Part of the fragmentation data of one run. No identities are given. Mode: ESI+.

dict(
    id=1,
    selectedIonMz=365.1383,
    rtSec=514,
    mz=[95.0511, 98.9864, 149.0415, 162.9106, 197.0333, 199.1100, 237.1395, 243.0910, 254.1000, 261.1450, 281.1025, 363.1615, 363.2104, 365.1372],
    ab=[6, 5, 6, 5, 4, 4, 6, 4, 6, 5, 4, 8, 10, 100]
)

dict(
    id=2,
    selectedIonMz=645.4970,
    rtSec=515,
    mz=[81.0714, 95.0877, 157.1303, 185.0970, 211.0055, 229.1467, 253.1389, 267.1184, 267.2777, 281.2778, 416.1996, 493.3949, 643.4103, 645.4918],
    ab=[12, 12, 11, 15, 13, 15, 11, 13, 13, 12, 12, 12, 17, 100]
)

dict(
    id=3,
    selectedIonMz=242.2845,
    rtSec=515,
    mz=[109.1128, 165.0528, 203.0804],
    ab=[100, 80, 37]
)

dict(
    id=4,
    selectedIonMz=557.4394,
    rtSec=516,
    mz=[117.0934, 167.0624, 189.1597, 207.0987, 209.1174, 245.0780, 251.1555, 281.2715, 297.2767, 310.3278, 353.2692, 411.4040, 430.3946, 555.4467],
    ab=[85, 69, 73, 71, 88, 80, 73, 80, 100, 94, 80, 88, 75, 91]
)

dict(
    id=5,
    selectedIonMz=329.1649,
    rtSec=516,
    mz=[95.0843, 101.0615, 113.0574, 153.1798, 183.0662, 199.1030, 207.1459, 209.0866, 227.1308, 285.0330, 327.1347, 327.1874, 327.2108, 329.1695],
    ab=[17, 19, 16, 15, 18, 35, 14, 15, 18, 18, 22, 17, 16, 100]
)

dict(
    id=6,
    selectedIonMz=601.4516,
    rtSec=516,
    mz=[116.1188, 195.1122, 207.1294, 237.1202, 239.2363, 248.1818, 255.2267, 291.1922, 313.3082, 343.2007, 352.2263, 584.5176, 599.3841, 599.4243],
    ab=[47, 46, 51, 65, 47, 52, 49, 52, 57, 89, 57, 58, 82, 100]
)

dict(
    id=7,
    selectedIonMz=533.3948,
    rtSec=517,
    mz=[194.0503, 195.1279, 223.1253, 253.2174, 262.2554, 278.2289, 282.2521, 282.3168, 296.2463, 316.1805, 405.2601, 501.2326, 514.4017, 531.4802],
    ab=[75, 70, 94, 78, 89, 71, 100, 73, 92, 78, 68, 75, 82, 69]
)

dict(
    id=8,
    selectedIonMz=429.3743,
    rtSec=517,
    mz=[91.0560, 95.0785, 95.0890, 171.1094, 175.1090, 189.1133, 213.1768, 271.2030, 393.3331, 393.3720, 411.3465, 411.3834, 427.2286, 427.3295],
    ab=[27, 33, 34, 22, 46, 34, 25, 28, 34, 45, 82, 100, 31, 47]
)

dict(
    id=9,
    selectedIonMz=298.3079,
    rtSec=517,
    mz=[98.0993, 113.1289, 125.0892, 139.1441, 190.9967, 198.1363, 222.0963, 233.7889, 251.2575, 252.2195, 279.1303, 279.1580, 281.2379, 296.2681],
    ab=[100, 100, 83, 69, 58, 70, 53, 57, 87, 66, 68, 84, 74, 61]
)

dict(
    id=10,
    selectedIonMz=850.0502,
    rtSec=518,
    mz=[187.1634, 232.9467, 248.9358, 367.2409, 369.2362, 405.1665, 431.9638, 544.0010, 563.9929, 675.9274, 807.9395, 808.0298, 808.9386, 809.0601],
    ab=[10, 10, 12, 14, 10, 12, 10, 14, 17, 11, 64, 100, 14, 11]
)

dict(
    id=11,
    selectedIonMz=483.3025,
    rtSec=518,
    mz=[101.0823, 171.1134, 189.1366, 195.0898, 235.1330, 268.2564, 297.2276, 336.2444, 428.3920, 480.4104, 481.2629, 481.3253, 481.3661, 481.4467],
    ab=[58, 71, 53, 75, 54, 58, 63, 53, 73, 58, 96, 100, 78, 58]
)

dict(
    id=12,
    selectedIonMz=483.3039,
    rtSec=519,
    mz=[109.0967, 111.0768, 123.0807, 135.0973, 138.0603, 198.1131, 229.1469, 238.1422, 254.2450, 268.2716, 309.1649, 309.2859, 481.2477, 483.3005],
    ab=[8, 10, 8, 11, 7, 7, 9, 8, 8, 8, 8, 10, 13, 100]
)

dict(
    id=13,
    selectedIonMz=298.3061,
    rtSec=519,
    mz=[93.0693, 107.0861, 164.1147, 197.1499, 209.0107, 239.1627, 252.2360, 253.2521, 255.2304, 256.2622, 257.2475, 263.1965, 263.2316, 298.3098],
    ab=[8, 9, 5, 6, 5, 7, 8, 6, 7, 7, 7, 5, 5, 100]
)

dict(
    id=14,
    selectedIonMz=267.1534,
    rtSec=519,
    mz=[169.0455, 169.0879, 179.0585, 221.1096, 233.0394, 249.1459, 263.7982, 267.1572],
    ab=[20, 12, 18, 16, 3, 4, 12, 100]
)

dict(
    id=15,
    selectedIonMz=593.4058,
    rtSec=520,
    mz=[87.0413, 104.1071, 133.0834, 134.0609, 239.1275, 251.1340, 278.2306, 293.1476, 297.2821, 310.3095, 355.0735, 407.3781, 591.4359, 593.4036],
    ab=[3, 4, 3, 3, 4, 3, 3, 3, 3, 12, 4, 4, 4, 100]
)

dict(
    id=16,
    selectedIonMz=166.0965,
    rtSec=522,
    mz=[121.1096, 124.0764, 137.9762, 166.0937],
    ab=[24, 19, 15, 100]
)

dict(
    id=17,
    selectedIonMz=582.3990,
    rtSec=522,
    mz=[115.1123, 173.1539, 193.1384, 209.0909, 214.1681, 243.1737, 285.2353, 291.2153, 430.2963, 559.0242, 566.5190, 579.3892, 580.4189, 582.4025],
    ab=[25, 15, 6, 7, 8, 9, 6, 6, 7, 6, 8, 9, 6, 100]
)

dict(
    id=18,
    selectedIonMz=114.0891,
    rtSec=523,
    mz=[113.0681, 114.0218, 114.0871, 114.1085],
    ab=[14, 13, 100, 3]
)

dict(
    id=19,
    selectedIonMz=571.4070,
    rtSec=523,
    mz=[81.0289, 101.0906, 115.0786, 115.1096, 117.0914, 173.1539, 174.1522, 175.1332, 191.1585, 231.1925, 233.1828, 289.2369, 291.2047, 369.2498],
    ab=[17, 11, 8, 65, 27, 100, 8, 23, 9, 9, 13, 10, 9, 9]
)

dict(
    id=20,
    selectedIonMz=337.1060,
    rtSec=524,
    mz=[107.0927, 109.0920, 135.0746, 169.0915, 191.1804, 277.1599, 303.1633, 303.3043, 317.2135, 321.3101, 335.1440, 335.1840, 335.2219, 337.1061],
    ab=[4, 5, 4, 4, 4, 5, 5, 7, 4, 4, 4, 9, 5, 100]
)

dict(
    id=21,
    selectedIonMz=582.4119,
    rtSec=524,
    mz=[115.1145, 173.1333, 173.1543, 182.0881, 185.1344, 231.1990, 233.1729, 309.2808, 371.2447, 468.3917, 505.4731, 579.3995, 579.4451, 582.4055],
    ab=[11, 10, 11, 10, 11, 13, 11, 11, 13, 10, 9, 14, 9, 100]
)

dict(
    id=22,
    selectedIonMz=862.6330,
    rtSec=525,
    mz=[252.2714, 257.2735, 264.2668, 265.2692, 282.2898, 469.2263, 520.5120, 521.5036, 538.5269, 539.5311, 844.6060, 845.6010, 859.6011, 860.5613],
    ab=[23, 15, 100, 33, 30, 16, 28, 24, 16, 16, 17, 25, 34, 24]
)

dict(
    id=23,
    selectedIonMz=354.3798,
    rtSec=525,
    mz=[153.0447, 181.0891, 183.0648, 197.0864, 205.1100, 219.1040, 279.1524, 284.2925, 300.2732, 309.1536, 337.3423, 339.2232, 352.2233, 354.3751],
    ab=[4, 4, 3, 5, 4, 4, 3, 10, 3, 4, 5, 3, 4, 100]
)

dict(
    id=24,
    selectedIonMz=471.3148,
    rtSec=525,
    mz=[95.0832, 211.0711, 225.1595, 237.1520, 256.2575, 269.2456, 296.1565, 353.1620, 410.1822, 433.2586, 437.3600, 469.1573, 469.3611, 469.3953],
    ab=[70, 55, 70, 65, 57, 63, 53, 52, 84, 100, 75, 54, 66, 81]
)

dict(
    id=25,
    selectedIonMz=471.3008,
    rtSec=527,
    mz=[115.0623, 132.0965, 171.1276, 181.1121, 183.0636, 195.1100, 215.0826, 221.0873, 255.1252, 314.2148, 391.2940, 411.3359, 452.4518, 469.2006],
    ab=[70, 73, 71, 72, 73, 100, 56, 73, 72, 78, 57, 59, 99, 71]
)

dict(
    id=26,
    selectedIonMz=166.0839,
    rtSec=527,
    mz=[124.0896, 158.0610],
    ab=[100, 41]
)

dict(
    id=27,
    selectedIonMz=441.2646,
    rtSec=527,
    mz=[95.0869, 109.1055, 115.0709, 135.1246, 136.1213, 153.1327, 165.0489, 217.1903, 223.0849, 251.1292, 263.0901, 425.3765, 439.2093, 439.4043],
    ab=[54, 47, 62, 63, 56, 61, 52, 61, 54, 54, 54, 69, 100, 70]
)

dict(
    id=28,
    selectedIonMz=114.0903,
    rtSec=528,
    mz=[113.0622, 113.1052, 114.0626, 114.0903],
    ab=[11, 9, 14, 100]
)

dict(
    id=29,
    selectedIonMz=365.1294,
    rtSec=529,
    mz=[117.0815, 123.1095, 163.1057, 164.1328, 208.0713, 235.0885, 251.2272, 284.2706, 293.1399, 327.2091, 348.2033, 363.1604, 363.2682, 365.1279],
    ab=[25, 13, 16, 15, 12, 15, 11, 19, 14, 11, 18, 27, 18, 100]
)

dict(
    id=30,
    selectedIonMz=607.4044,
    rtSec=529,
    mz=[175.1478, 209.2078, 222.1413, 223.0551, 237.1005, 262.2542, 337.0971, 423.3313, 446.3981, 495.2986, 578.1487, 605.3941, 605.4598, 607.4049],
    ab=[9, 8, 10, 11, 13, 8, 9, 9, 10, 11, 9, 11, 11, 100]
)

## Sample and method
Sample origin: Homo sapiens
Acquired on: maXis
Preparation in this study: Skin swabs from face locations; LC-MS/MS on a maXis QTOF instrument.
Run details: time: end of washout, week 4; treatment: no cleanser (washout, water only); material: facial skin swab
Dataset: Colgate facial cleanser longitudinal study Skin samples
